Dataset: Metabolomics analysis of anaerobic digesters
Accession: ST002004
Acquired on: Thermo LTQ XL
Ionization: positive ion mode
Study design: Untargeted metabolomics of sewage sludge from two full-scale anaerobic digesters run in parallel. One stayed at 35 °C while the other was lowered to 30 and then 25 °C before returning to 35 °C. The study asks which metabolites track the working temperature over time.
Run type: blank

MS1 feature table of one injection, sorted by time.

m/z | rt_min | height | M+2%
247.209 | 19.45 | 6.0e3 | -
140.001 | 19.46 | 3.3e5 | -
158.996 | 19.46 | 1.2e5 | -
69.044 | 19.46 | 6.6e3 | -
109.076 | 19.46 | 6.3e3 | -
185.021 | 19.46 | 5.3e3 | -
182.947 | 19.48 | 7.6e3 | -
256.952 | 19.48 | 7.2e3 | -
330.336 | 19.48 | 7.0e3 | -
166.115 | 19.49 | 1.2e4 | -
180.995 | 19.49 | 7.5e3 | -
146.093 | 19.51 | 2.1e4 | -
321.131 | 19.51 | 8.3e3 | -
153.090 | 19.51 | 6.1e3 | -
222.151 | 19.51 | 5.3e3 | -
213.934 | 19.52 | 1.4e4 | -
164.140 | 19.52 | 1.0e4 | -
372.347 | 19.52 | 8.3e3 | -
305.087 | 19.52 | 7.6e3 | -
164.129 | 19.52 | 6.4e3 | -
81.044 | 19.54 | 9.1e3 | -
414.322 | 19.55 | 1.8e4 | -
286.107 | 19.55 | 1.8e4 | -
138.938 | 19.55 | 1.0e4 | -
406.201 | 19.55 | 9.3e3 | -
165.109 | 19.57 | 2.4e5 | -
325.073 | 19.57 | 2.0e4 | -
139.990 | 19.57 | 8.9e3 | -
164.112 | 19.58 | 8.5e4 | -
79.990 | 19.58 | 1.2e4 | -
241.528 | 19.58 | 7.3e3 | -
81.987 | 19.60 | 3.4e4 | -
98.975 | 19.60 | 1.5e4 | -
120.966 | 19.60 | 1.4e4 | -
294.929 | 19.60 | 1.1e4 | -
77.004 | 19.60 | 6.7e3 | -
208.990 | 19.61 | 1.4e4 | -
131.162 | 19.61 | 1.1e4 | -
391.224 | 19.61 | 6.2e3 | -
114.892 | 19.63 | 1.1e4 | -
414.953 | 19.63 | 9.5e3 | -
212.086 | 19.63 | 7.8e3 | -
147.093 | 19.63 | 6.1e3 | -
285.973 | 19.63 | 5.2e3 | -
184.045 | 19.66 | 7.0e3 | -
181.028 | 19.67 | 2.5e5 | -
164.115 | 19.67 | 3.1e4 | -
56.049 | 19.67 | 6.4e3 | -
182.947 | 19.69 | 8.0e3 | -
163.132 | 19.69 | 6.2e3 | -
194.117 | 19.69 | 5.4e3 | -
459.349 | 19.69 | 5.4e3 | -
219.036 | 19.69 | 5.2e3 | -
325.072 | 19.70 | 1.9e4 | -
289.113 | 19.70 | 9.7e3 | -
164.103 | 19.72 | 2.9e4 | -
114.091 | 19.72 | 1.5e4 | -
326.069 | 19.72 | 9.5e3 | -
546.399 | 19.72 | 8.8e3 | -
105.042 | 19.72 | 8.0e3 | -
165.109 | 19.73 | 2.4e5 | -
268.103 | 19.73 | 1.5e4 | -
164.124 | 19.75 | 8.6e3 | -
222.004 | 19.75 | 6.9e3 | -
112.895 | 19.78 | 2.5e4 | -
241.049 | 19.78 | 1.3e4 | -
288.115 | 19.78 | 8.1e3 | -
274.274 | 19.78 | 7.4e3 | -
158.984 | 19.78 | 7.3e3 | -
181.978 | 19.78 | 6.9e3 | -
225.002 | 19.78 | 6.7e3 | -
69.044 | 19.78 | 4.8e3 | -
306.263 | 19.79 | 1.2e4 | -
414.953 | 19.79 | 8.2e3 | -
139.990 | 19.79 | 6.4e3 | -
165.109 | 19.81 | 2.8e5 | -
365.156 | 19.81 | 7.3e3 | -
149.117 | 19.81 | 5.4e3 | -
138.937 | 19.82 | 6.9e3 | -
100.112 | 19.82 | 6.6e3 | -
181.028 | 19.84 | 2.5e5 | -
64.015 | 19.84 | 1.3e5 | -
286.107 | 19.84 | 2.1e4 | -
204.141 | 19.84 | 1.4e4 | -
256.951 | 19.84 | 6.6e3 | -
199.188 | 19.84 | 5.6e3 | -
139.991 | 19.84 | 5.4e3 | -
326.066 | 19.85 | 1.5e4 | -
168.122 | 19.85 | 7.0e3 | -
158.985 | 19.87 | 8.1e3 | -
112.895 | 19.88 | 2.3e4 | -
288.117 | 19.88 | 1.3e4 | -
83.060 | 19.88 | 7.9e3 | -
406.202 | 19.88 | 6.6e3 | -
321.130 | 19.90 | 6.9e3 | -
294.929 | 19.90 | 6.0e3 | -
567.327 | 19.91 | 8.7e3 | -
194.117 | 19.91 | 5.4e3 | -
287.116 | 19.93 | 1.1e5 | -
164.114 | 19.93 | 7.1e4 | -
